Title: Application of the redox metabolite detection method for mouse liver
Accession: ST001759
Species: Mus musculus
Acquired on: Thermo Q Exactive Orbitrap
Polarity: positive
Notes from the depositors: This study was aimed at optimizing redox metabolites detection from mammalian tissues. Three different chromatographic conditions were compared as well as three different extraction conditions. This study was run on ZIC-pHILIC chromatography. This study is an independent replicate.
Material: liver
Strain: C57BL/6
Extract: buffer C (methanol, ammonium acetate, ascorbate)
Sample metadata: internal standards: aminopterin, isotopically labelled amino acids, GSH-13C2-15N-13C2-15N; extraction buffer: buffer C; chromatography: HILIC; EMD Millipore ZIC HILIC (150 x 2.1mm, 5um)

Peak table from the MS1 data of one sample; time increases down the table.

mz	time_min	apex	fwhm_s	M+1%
135.080	0.12	3.7e4	78	-
163.079	0.12	3.3e4	14	-
74.114	0.14	2.0e5	18	-
87.044	0.14	2.7e4	9	-
758.220	0.19	3.4e4	17	-
432.237	0.19	3.3e4	9	-
893.833	0.22	3.5e4	9	-
226.097	0.22	3.0e4	68	-
480.234	0.24	3.8e4	90	-
520.485	0.24	3.4e4	51	-
74.093	0.27	2.2e5	15	-
74.089	0.27	6.4e4	11	-
713.647	0.27	3.2e4	89	-
91.054	0.27	2.9e4	11	-
180.159	0.29	4.0e4	93	-
211.169	0.29	3.5e4	17	-
657.585	0.32	4.0e4	101	-
116.071	0.32	3.9e4	71	-
428.337	0.32	3.7e4	41	-
574.494	0.32	3.7e4	51	-
215.103	0.32	2.9e4	9	-
521.439	0.34	3.8e4	44	-
289.273	0.34	3.0e4	33	-
306.300	0.34	2.8e4	8	-
160.901	0.37	3.5e4	20	-
378.260	0.37	3.4e4	39	-
626.534	0.39	3.1e4	9	-
312.228	0.39	2.9e4	21	-
274.910	0.39	2.9e4	26	-
364.136	0.42	2.9e4	8	-
472.363	0.44	3.8e4	69	-
195.088	0.44	3.3e4	53	-
305.171	0.44	3.0e4	48	-
173.154	0.47	3.6e4	26	-
658.509	0.47	3.2e4	14	-
241.154	0.47	3.2e4	15	-
81.045	0.47	2.8e4	8	-
891.818	0.47	2.6e4	14	-
74.114	0.49	1.5e5	11	-
168.123	0.52	3.9e4	84	-
